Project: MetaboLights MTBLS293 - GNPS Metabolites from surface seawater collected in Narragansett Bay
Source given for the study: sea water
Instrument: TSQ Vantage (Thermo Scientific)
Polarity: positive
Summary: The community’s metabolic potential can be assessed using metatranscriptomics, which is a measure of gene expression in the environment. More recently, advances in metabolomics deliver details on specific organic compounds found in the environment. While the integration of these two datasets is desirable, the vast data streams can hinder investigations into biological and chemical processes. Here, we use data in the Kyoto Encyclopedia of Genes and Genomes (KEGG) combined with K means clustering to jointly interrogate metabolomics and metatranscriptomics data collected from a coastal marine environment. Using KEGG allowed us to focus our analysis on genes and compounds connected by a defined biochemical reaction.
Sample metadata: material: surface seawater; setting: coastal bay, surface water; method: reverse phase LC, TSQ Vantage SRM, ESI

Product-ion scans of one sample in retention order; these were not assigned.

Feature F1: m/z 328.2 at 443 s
# tall [> 50 %]
284.1
# medium [15–50 %]
283.0
# short [≤ 15 %]
120.1, 135.9, 182.3, 213.2, 253.1, 266.4, 268.9, 311.0, 319.6

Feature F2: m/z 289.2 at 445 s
# tall [> 50 %]
217.2, 247.8, 271.0, 289.2
# medium [15–50 %]
145.0, 194.8, 199.7, 211.0, 225.2, 226.1, 237.7, 243.0, 248.3
# short [≤ 15 %]
107.0, 132.1, 156.1, 157.1, 158.1, 158.7, 185.3, 190.9, 207.4, 220.9, 229.2, 246.3, 253.0, 261.3, 262.1, 265.8, 272.4, 273.2

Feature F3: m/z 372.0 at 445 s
# tall [> 50 %]
129.0, 147.0, 258.9
# medium [15–50 %]
240.8, 331.0, 347.9, 365.9
# short [≤ 15 %]
147.7, 169.0, 201.8, 230.2, 236.1, 241.3, 245.4, 253.2, 255.1, 258.0, 260.0, 292.4, 293.1, 309.1, 313.2, 326.1, 326.8, 333.1, 337.3, 354.0, 355.2, 362.3, 363.9

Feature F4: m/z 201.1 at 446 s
# tall [> 50 %]
160.0, 182.9, 201.1
# medium [15–50 %]
129.0, 155.0, 156.1, 159.1, 191.5
# short [≤ 15 %]
62.0, 68.9, 70.0, 83.0, 87.9, 95.1, 97.3, 100.8, 111.0, 113.1, 114.1, 117.2, 121.9, 126.1, 126.9, 140.9, 149.0, 151.0, 153.0, 157.2, 163.0, 164.2, 164.9, 169.1, 173.2, 177.7, 184.3, 189.5

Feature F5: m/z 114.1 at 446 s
# tall [> 50 %]
72.9
# medium [15–50 %]
93.4, 95.9, 114.0
# short [≤ 15 %]
69.0, 78.9, 87.0, 96.9, 102.3

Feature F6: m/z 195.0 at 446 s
# tall [> 50 %]
153.9
# medium [15–50 %]
135.0
# short [≤ 15 %]
57.9, 89.1, 132.9, 135.9, 137.8, 153.0, 166.2, 175.7, 177.0, 195.0

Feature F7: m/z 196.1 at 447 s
# tall [> 50 %]
154.8, 161.0, 178.1, 179.0
# medium [15–50 %]
83.9, 149.9, 153.8, 196.1
# short [≤ 15 %]
66.9, 90.0, 91.1, 95.0, 97.1, 98.1, 100.2, 107.0, 109.2, 113.2, 119.0, 121.7, 133.0, 136.2, 137.1, 139.0, 140.1, 149.1, 150.5, 151.1, 152.2, 153.1, 166.1, 167.7, 169.1, 175.3, 181.1, 184.3

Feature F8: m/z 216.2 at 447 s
# tall [> 50 %]
171.1, 175.0, 198.0, 199.0, 216.0
# medium [15–50 %]
181.1, 188.0
# short [≤ 15 %]
98.0, 102.3, 103.0, 111.2, 115.3, 124.9, 129.0, 134.0, 141.2, 156.0, 157.1, 158.0, 160.2, 166.2, 170.0, 172.9, 174.3, 179.7, 186.3, 190.9, 192.7, 204.4

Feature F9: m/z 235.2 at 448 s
# tall [> 50 %]
179.1, 193.8
# medium [15–50 %]
193.0, 217.1
# short [≤ 15 %]
100.9, 123.0, 133.3, 157.0, 163.0, 167.0, 173.1, 189.0, 199.1, 207.1, 210.9, 211.7, 218.2, 235.1

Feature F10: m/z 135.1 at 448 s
# tall [> 50 %]
88.9
# medium [15–50 %]
72.9, 117.0
# short [≤ 15 %]
106.9

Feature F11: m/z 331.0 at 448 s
# tall [> 50 %]
217.0
# medium [15–50 %]
236.9, 313.0
# short [≤ 15 %]
175.1, 191.2, 235.0, 258.1, 270.9, 284.9, 288.9, 289.9, 299.3, 322.5

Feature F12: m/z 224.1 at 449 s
# tall [> 50 %]
165.0, 182.8
# medium [15–50 %]
178.0, 179.1, 205.9, 207.1
# short [≤ 15 %]
76.9, 84.1, 93.0, 120.9, 125.0, 152.4, 177.0, 181.4, 195.2, 196.2, 200.9, 203.3, 224.2

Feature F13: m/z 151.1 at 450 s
# tall [> 50 %]
130.1
# medium [15–50 %]
89.0, 109.9, 133.0, 138.7
# short [≤ 15 %]
107.0, 109.0, 111.0, 123.1, 128.0, 129.5, 138.0, 139.4, 151.1

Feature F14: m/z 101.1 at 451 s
# tall [> 50 %]
60.0
# medium [15–50 %]
58.9, 82.9
# short [≤ 15 %]
54.9, 73.0, 74.1, 83.9, 101.0

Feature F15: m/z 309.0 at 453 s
# tall [> 50 %]
263.0, 267.9, 291.2
# short [≤ 15 %]
162.0, 171.1, 213.2, 215.0, 226.2, 227.3, 238.0, 239.2, 243.0, 245.1, 252.3, 253.1, 255.1, 264.8, 266.3, 267.1, 269.3, 270.6, 272.9, 274.4, 276.3, 290.1

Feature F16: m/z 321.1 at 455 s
# tall [> 50 %]
261.0, 274.9, 285.3, 303.1
# medium [15–50 %]
143.0, 149.0, 156.0, 171.1, 190.9, 279.1, 284.7, 321.4
# short [≤ 15 %]
128.2, 180.2, 203.3, 209.0, 222.8, 247.1, 265.0, 276.3, 277.0, 279.8, 284.0, 290.4, 297.4, 301.1, 315.6

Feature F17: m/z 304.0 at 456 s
# tall [> 50 %]
231.1, 262.8, 285.9
# medium [15–50 %]
163.0, 186.1, 219.1, 245.2, 259.1, 261.7, 287.0, 291.5
# short [≤ 15 %]
105.7, 147.0, 154.9, 162.0, 167.2, 172.2, 184.7, 199.5, 215.7, 224.1, 244.2, 246.0, 250.1, 257.2, 260.9, 269.1, 276.0, 280.8, 283.2, 304.0

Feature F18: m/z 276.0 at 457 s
# tall [> 50 %]
234.9
# medium [15–50 %]
258.1
# short [≤ 15 %]
156.2, 192.3, 196.0, 197.0, 199.1, 205.1, 207.0, 213.1, 221.2, 233.1, 234.0, 241.0, 252.7, 259.1, 263.1, 267.1, 275.6, 276.2

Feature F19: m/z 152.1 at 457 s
# tall [> 50 %]
131.3, 135.0
# medium [15–50 %]
107.9, 110.8, 140.2, 152.0
# short [≤ 15 %]
88.8, 90.1, 96.1, 105.0, 107.0, 108.9, 109.9, 112.0, 124.1, 125.0, 130.5, 132.0, 134.0, 136.4, 137.5, 139.1, 144.8

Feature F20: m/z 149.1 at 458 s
# tall [> 50 %]
148.9
# medium [15–50 %]
73.0, 91.0, 127.9, 131.1, 132.0, 136.7
# short [≤ 15 %]
77.0, 79.1, 80.8, 88.0, 102.9, 104.0, 106.9, 109.0, 115.0, 121.1, 122.1, 128.5, 133.1

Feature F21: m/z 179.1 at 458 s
# tall [> 50 %]
116.9, 133.0
# medium [15–50 %]
161.1, 179.1
# short [≤ 15 %]
59.1, 72.9, 88.0, 88.8, 103.1, 121.8, 123.0, 137.3, 138.1, 148.5, 149.1, 158.0, 162.0, 169.6, 170.2

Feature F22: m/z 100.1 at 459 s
# tall [> 50 %]
58.9, 71.9, 82.8
# medium [15–50 %]
58.1, 73.0
# short [≤ 15 %]
55.9, 57.0, 70.9, 78.4, 79.5, 81.8, 87.3, 100.2

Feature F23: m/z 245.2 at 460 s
# tall [> 50 %]
85.9
# medium [15–50 %]
199.1, 227.0
# short [≤ 15 %]
132.0, 149.3, 177.2, 187.1, 203.1, 204.0, 208.8

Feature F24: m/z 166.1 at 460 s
# tall [> 50 %]
120.0, 149.1
# medium [15–50 %]
124.0, 125.0, 126.0, 148.2, 166.1
# short [≤ 15 %]
84.0, 107.0, 108.0, 114.1, 122.9, 130.8, 132.8, 135.0, 138.3, 142.9, 145.0, 145.6, 146.2, 152.6

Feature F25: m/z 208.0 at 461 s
# tall [> 50 %]
167.0, 190.1
# medium [15–50 %]
149.1, 150.2, 162.1, 180.1, 184.9, 191.0, 208.1
# short [≤ 15 %]
124.0, 125.7, 131.6, 134.0, 136.1, 151.0, 151.9, 159.9, 163.2, 164.1, 165.2, 165.8, 177.9, 186.9, 188.0, 189.2, 192.3, 199.2

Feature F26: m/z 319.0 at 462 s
# tall [> 50 %]
277.6, 301.1
# medium [15–50 %]
198.0, 261.2, 291.3, 319.0
# short [≤ 15 %]
148.9, 163.1, 175.0, 185.2, 191.0, 207.0, 214.9, 217.1, 219.8, 234.2, 259.3, 273.2, 275.0, 286.7, 297.8, 300.3, 301.6

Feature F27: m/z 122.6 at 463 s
# tall [> 50 %]
80.9, 100.9, 101.5, 110.4
# medium [15–50 %]
80.1, 82.0, 94.2, 95.1, 104.8, 105.9
# short [≤ 15 %]
56.0, 76.9, 89.1, 90.2, 103.9, 108.7, 111.4

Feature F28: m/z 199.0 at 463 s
# tall [> 50 %]
83.0, 97.0, 158.0, 199.1
# medium [15–50 %]
69.0, 80.9, 92.9, 94.9, 99.9, 107.0, 111.1, 114.0, 121.1, 128.2, 163.0, 181.0, 189.4, 190.0
# short [≤ 15 %]
67.0, 70.0, 71.0, 71.9, 78.9, 84.0, 85.0, 85.9, 96.0, 98.1, 109.0, 125.1, 135.0, 139.1, 156.0, 161.0, 162.1, 180.2

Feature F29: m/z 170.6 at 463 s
# tall [> 50 %]
88.9
# short [≤ 15 %]
72.0, 125.1, 128.0, 129.9, 141.1, 143.2, 150.0, 152.1, 153.0

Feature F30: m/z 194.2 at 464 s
# tall [> 50 %]
152.9
# medium [15–50 %]
134.9
# short [≤ 15 %]
57.8, 99.8, 149.0, 151.9, 166.1, 170.9, 176.1, 177.1, 194.0

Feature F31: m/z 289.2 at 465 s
# tall [> 50 %]
248.0, 271.0
# medium [15–50 %]
148.1, 185.7, 199.8, 216.9, 220.9, 230.3, 231.1, 243.2, 246.7, 260.9, 276.2, 280.5
# short [≤ 15 %]
99.2, 106.9, 118.9, 127.0, 137.1, 139.9, 144.9, 159.2, 164.9, 177.2, 205.0, 211.0, 215.0, 233.3, 244.3, 245.1, 253.2, 259.4, 271.5, 272.0, 287.2, 289.3

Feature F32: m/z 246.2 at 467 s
# tall [> 50 %]
228.0, 229.0
# medium [15–50 %]
205.1, 239.9, 246.1
# short [≤ 15 %]
86.4, 117.1, 125.0, 135.1, 161.0, 177.6, 182.2, 183.1, 185.1, 188.3, 193.2, 199.7, 202.0, 203.7, 204.3, 211.2, 214.1, 224.8

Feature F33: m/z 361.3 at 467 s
# tall [> 50 %]
324.9, 330.3, 343.1
# medium [15–50 %]
157.0, 166.4, 185.0, 229.3, 272.1, 279.1, 289.4, 290.0, 294.9, 296.3, 320.1, 326.3, 344.2, 352.7
# short [≤ 15 %]
120.1, 157.9, 201.4, 216.4, 230.0, 242.9, 251.2, 260.2, 264.2, 269.3, 272.8, 276.4, 277.1, 281.1, 301.1, 303.6, 314.9

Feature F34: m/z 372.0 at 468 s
# tall [> 50 %]
259.0, 330.9
# medium [15–50 %]
129.0, 147.0, 228.2, 241.1, 259.9, 335.5, 365.5, 367.2
# short [≤ 15 %]
176.1, 225.4, 241.8, 254.0, 257.9, 291.3, 297.9, 301.8, 307.6, 326.1, 327.2, 329.2, 337.0, 343.7, 347.1, 353.4, 354.2, 355.1, 356.1, 371.9

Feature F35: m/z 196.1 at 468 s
# tall [> 50 %]
154.8, 161.0
# medium [15–50 %]
154.0, 178.2, 179.1, 196.1
# short [≤ 15 %]
58.1, 80.9, 82.1, 83.1, 84.0, 89.9, 95.1, 97.1, 98.0, 100.2, 106.9, 108.1, 109.9, 121.2, 133.2, 137.4, 139.1, 140.4, 146.0, 149.2, 150.1, 151.1, 152.9, 159.7, 168.0, 175.3, 177.5, 184.4, 187.0

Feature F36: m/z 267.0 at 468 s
# tall [> 50 %]
185.1, 221.0, 249.2
# medium [15–50 %]
225.7, 230.8, 246.6, 248.1, 248.7
# short [≤ 15 %]
83.2, 95.2, 98.9, 100.0, 119.2, 131.2, 149.2, 151.1, 153.1, 163.0, 166.1, 166.9, 177.2, 178.9, 187.1, 197.1, 202.9, 207.3, 207.9, 209.1, 211.3, 217.4, 223.4, 226.3, 238.8, 244.0, 250.2, 257.8

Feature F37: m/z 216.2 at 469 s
# tall [> 50 %]
174.9
# medium [15–50 %]
171.1, 181.0, 198.1, 199.0, 216.2
# short [≤ 15 %]
74.9, 77.9, 99.9, 106.1, 108.9, 110.2, 114.1, 142.2, 148.1, 168.9, 173.1, 174.2, 176.3, 188.0, 189.0, 193.0, 196.3, 204.5

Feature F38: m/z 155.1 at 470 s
# tall [> 50 %]
72.9, 155.0
# medium [15–50 %]
95.0, 109.0, 113.8, 136.9
# short [≤ 15 %]
66.6, 70.8, 93.0, 95.9, 97.0, 98.9, 110.9, 111.9, 112.8, 119.0, 125.0, 127.1, 133.9, 134.5, 138.2, 145.6

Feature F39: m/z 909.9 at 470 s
# tall [> 50 %]
910.2
# medium [15–50 %]
891.3
# short [≤ 15 %]
281.2, 462.2, 675.2, 740.5, 834.3

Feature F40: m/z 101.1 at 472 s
# tall [> 50 %]
59.9
# medium [15–50 %]
59.0, 83.0
# short [≤ 15 %]
58.1, 72.0, 72.9, 74.0, 84.0
